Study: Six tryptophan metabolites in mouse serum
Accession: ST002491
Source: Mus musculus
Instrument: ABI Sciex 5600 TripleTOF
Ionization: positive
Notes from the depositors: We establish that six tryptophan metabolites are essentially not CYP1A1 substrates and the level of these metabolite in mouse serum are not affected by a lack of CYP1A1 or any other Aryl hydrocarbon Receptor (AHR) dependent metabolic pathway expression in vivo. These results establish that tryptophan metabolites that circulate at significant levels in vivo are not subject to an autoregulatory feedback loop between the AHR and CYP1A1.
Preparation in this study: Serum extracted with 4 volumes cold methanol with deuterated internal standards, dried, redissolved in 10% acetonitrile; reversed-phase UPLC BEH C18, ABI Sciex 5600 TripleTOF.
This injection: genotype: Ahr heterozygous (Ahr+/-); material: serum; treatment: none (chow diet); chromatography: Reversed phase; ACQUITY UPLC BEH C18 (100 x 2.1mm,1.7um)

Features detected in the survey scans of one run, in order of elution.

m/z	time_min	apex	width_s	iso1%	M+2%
391.2825	17.83	5.6e2	67	-	-
743.5704	17.83	4.0e2	88	-	-
719.5646	17.83	3.8e2	65	-	-
745.5814	17.83	3.8e2	28	-	-
911.5165	17.83	3.7e2	21	-	-
439.3405	17.83	3.6e2	62	-	-
643.5228	17.83	2.8e2	36	-	-
182.9612	17.83	2.3e2	47	-	-
879.4639	17.83	2.2e2	23	-	-
705.4786	17.87	1.0e3	16	-	-
870.5451	17.87	7.9e2	65	-	-
840.5773	17.87	7.6e2	49	68	-
799.5645	17.87	5.8e2	49	-	-
599.5007	17.87	5.5e2	39	53	-
865.6442	17.87	5.1e2	54	-	-
493.3861	17.87	4.2e2	70	-	-
747.5734	17.87	3.4e2	21	-	-
551.5010	17.87	3.0e2	49	-	-
837.6662	17.87	3.0e2	21	-	-
506.3579	17.87	3.0e2	10	-	-
929.7390	17.87	2.8e2	21	-	-
682.5934	17.87	2.6e2	34	-	-
764.5268	17.92	9.5e2	31	-	-
870.5948	17.92	8.9e2	44	68	-
820.5695	17.92	6.9e2	47	-	-
574.3811	17.92	3.2e2	16	-	-
789.5265	17.92	2.9e2	21	-	-
930.5671	17.92	2.7e2	23	-	-
810.6547	17.92	2.1e2	28	-	-
755.6000	17.96	5.5e2	23	-	-
705.5809	17.96	5.2e2	49	-	-
874.5733	17.96	4.4e2	34	-	-
814.5616	17.96	3.1e2	21	-	-
813.7641	17.96	2.8e2	36	-	-
888.5541	17.96	2.7e2	21	-	-
792.6256	18.00	4.5e2	36	-	-
643.2808	18.00	3.4e2	16	-	-
863.6275	18.04	5.7e2	41	-	-
837.6121	18.04	5.3e2	39	-	-
776.5627	18.04	5.1e2	54	-	-
664.4543	18.04	5.1e2	10	-	-
809.6492	18.04	5.1e2	26	-	-
794.5532	18.04	5.0e2	34	-	-
446.3705	18.04	4.0e2	52	-	-
740.5555	18.04	3.7e2	39	-	-
650.4338	18.04	3.5e2	21	-	-
739.5634	18.04	3.4e2	39	-	-
760.5765	18.09	1.1e3	85	-	-
661.3078	18.09	9.8e2	75	-	-
691.5333	18.09	6.5e2	21	-	-
856.6402	18.09	4.4e2	57	-	-
744.5476	18.09	4.4e2	21	-	-
797.7657	18.09	3.9e2	85	-	-
853.6463	18.09	3.8e2	67	-	-
353.1593	18.09	3.5e2	47	-	-
878.6017	18.09	3.3e2	13	-	-
847.6270	18.09	2.7e2	23	-	-
816.5701	18.13	1.0e3	80	59	-
857.5812	18.13	8.8e2	73	-	-
687.5503	18.13	8.1e2	70	67	-
868.5298	18.13	5.2e2	36	-	-
426.9969	18.13	4.7e2	60	-	-
754.5331	18.13	4.7e2	28	-	-
686.4375	18.13	4.7e2	49	-	-
800.5127	18.13	4.4e2	21	-	-
764.5561	18.13	4.1e2	47	-	-
762.5028	18.13	4.0e2	39	-	-
641.5091	18.13	3.9e2	140	-	-
368.1843	18.13	3.3e2	57	-	-
226.1801	18.13	2.6e2	168	-	-
733.5744	18.13	2.4e2	21	-	-
875.6838	18.13	2.4e2	28	-	-
855.6550	18.13	2.3e2	28	-	-
826.5316	18.17	1.0e3	52	51	-
876.5483	18.17	7.5e2	21	59	89
608.4604	18.17	6.6e2	26	50	-
211.1682	18.17	6.3e2	10	-	-
663.4918	18.17	6.2e2	101	-	-
319.1942	18.17	6.1e2	10	-	-
764.6016	18.17	6.1e2	47	-	-
352.1682	18.17	5.7e2	16	-	-
776.6086	18.17	5.0e2	26	-	-
901.7051	18.17	4.9e2	16	-	-
437.0903	18.17	4.2e2	10	-	-
197.1535	18.17	3.9e2	10	-	-
409.1604	18.17	3.8e2	47	-	-
179.1420	18.17	3.4e2	16	-	-
907.5745	18.17	3.0e2	62	-	-
367.3354	18.17	3.0e2	26	-	-
217.1042	18.17	2.6e2	194	-	-
773.5531	18.22	9.2e2	36	-	-
805.6125	18.22	8.8e2	39	-	-
325.2104	18.22	8.6e2	13	-	-
577.5149	18.22	6.7e2	49	-	-
639.4934	18.22	6.6e2	101	-	-
685.4323	18.22	6.5e2	26	-	-
844.5336	18.22	6.5e2	67	-	-
509.2780	18.22	6.4e2	10	-	-
225.1839	18.22	5.9e2	10	-	-
718.5674	18.22	5.8e2	41	-	-
789.5552	18.22	5.7e2	16	-	-
935.5812	18.22	5.6e2	23	63	-
664.4901	18.22	5.5e2	44	-	-
762.5246	18.22	5.0e2	23	-	-
266.1718	18.22	3.8e2	57	-	-
664.4423	18.22	3.3e2	13	-	-
623.4982	18.22	3.3e2	57	-	-
522.3498	18.22	3.1e2	52	-	-
421.2304	18.22	3.0e2	18	-	-
661.5355	18.22	2.8e2	36	-	-
445.3655	18.26	1.0e3	62	-	-
718.5600	18.26	9.0e2	39	-	-
871.8823	18.26	7.9e2	57	-	-
766.5700	18.26	7.6e2	21	-	-
872.9357	18.26	7.2e2	21	-	-
850.5792	18.26	6.7e2	31	-	-
319.1606	18.26	6.4e2	153	-	-
796.5446	18.26	5.9e2	39	-	-
387.1809	18.26	5.6e2	13	-	-
927.7160	18.26	5.0e2	49	-	-
896.5646	18.26	4.0e2	41	-	-
873.5683	18.26	3.6e2	16	-	-
393.2948	18.26	2.9e2	31	-	-
417.2389	18.26	2.6e2	23	-	-
738.5366	18.30	5.8e2	39	-	-
842.5848	18.30	5.0e2	16	-	-
755.5720	18.30	4.7e2	21	-	-
545.3989	18.30	4.5e2	26	-	-
821.9474	18.30	3.7e2	73	-	-
839.2111	18.30	3.6e2	31	-	-
613.4796	18.30	2.4e2	65	-	-
339.2883	18.35	6.7e2	13	-	-
828.6312	18.35	5.0e2	31	-	-
383.3291	18.35	4.1e2	23	-	-
353.1535	18.35	3.3e2	23	-	-
926.7113	18.35	2.9e2	28	-	-
841.6473	18.35	2.9e2	21	-	-
728.5548	18.35	2.5e2	21	-	-
658.5218	18.35	2.3e2	18	-	-
481.3878	18.35	2.1e2	31	-	-
864.5818	18.39	8.0e2	62	-	-
706.5528	18.39	5.5e2	28	-	-
809.5734	18.39	5.3e2	26	-	-
385.3409	18.39	4.6e2	26	-	-
898.2298	18.39	4.1e2	60	-	-
899.6879	18.39	3.8e2	104	-	-
829.6705	18.39	3.2e2	26	-	-
361.2718	18.39	2.6e2	41	-	-
150.1268	18.39	1.9e2	62	-	-
840.5825	18.43	9.2e2	31	-	-
804.6075	18.43	9.0e2	34	-	-
823.5552	18.43	8.9e2	36	68	-
413.3223	18.43	7.7e2	31	38	-
862.6304	18.43	6.9e2	28	-	-
823.6340	18.43	5.4e2	70	-	-
744.5551	18.43	4.7e2	36	-	-
691.4621	18.43	4.5e2	21	-	-
690.4647	18.43	4.3e2	21	-	-
892.5809	18.43	3.5e2	36	-	-
143.9580	18.43	3.1e2	57	-	-
369.2992	18.43	3.0e2	10	-	-
767.6581	18.43	2.4e2	21	-	-
838.5179	18.48	7.5e2	10	-	-
794.6781	18.48	5.4e2	26	-	-
478.3262	18.48	4.4e2	18	-	-
849.5692	18.48	4.0e2	16	-	-
399.7656	18.48	4.0e2	13	-	-
487.3612	18.48	2.2e2	21	-	-
504.3424	18.48	1.6e2	13	-	-
872.5582	18.52	5.4e2	117	-	-
700.4483	18.52	4.3e2	18	-	-
682.5948	18.52	2.8e2	44	-	-
805.6229	18.56	4.6e2	16	-	-
935.5858	18.56	4.0e2	18	-	-
432.2382	18.56	2.7e2	39	-	-
910.5182	18.56	2.7e2	39	-	-
244.1903	18.56	1.6e2	21	-	-
574.3813	18.61	1.0e3	18	-	-
865.5266	18.61	5.5e2	34	-	-
767.5726	18.61	3.4e2	31	-	-
817.6337	18.61	3.3e2	34	-	-
850.6026	18.61	3.3e2	18	-	-
97.9992	18.61	1.8e2	31	-	-
167.0687	18.61	1.8e2	26	-	-
716.5544	18.65	1.0e3	70	-	-
769.5537	18.65	7.0e2	70	-	-
838.5516	18.65	5.4e2	44	-	-
845.5277	18.65	4.6e2	16	-	-
813.5336	18.65	4.5e2	34	-	-
747.5720	18.65	4.5e2	21	-	-
708.5050	18.65	4.4e2	21	-	-
780.0668	18.65	4.2e2	16	-	-
780.6688	18.65	3.4e2	13	-	-
858.5780	18.65	3.1e2	21	-	-
369.2964	18.65	3.0e2	16	-	-
399.3073	18.65	3.0e2	31	-	-
904.4696	18.65	3.0e2	57	-	-
420.7451	18.65	2.6e2	39	-	-
480.4228	18.65	2.2e2	21	-	-
136.1114	18.65	2.2e2	31	-	-
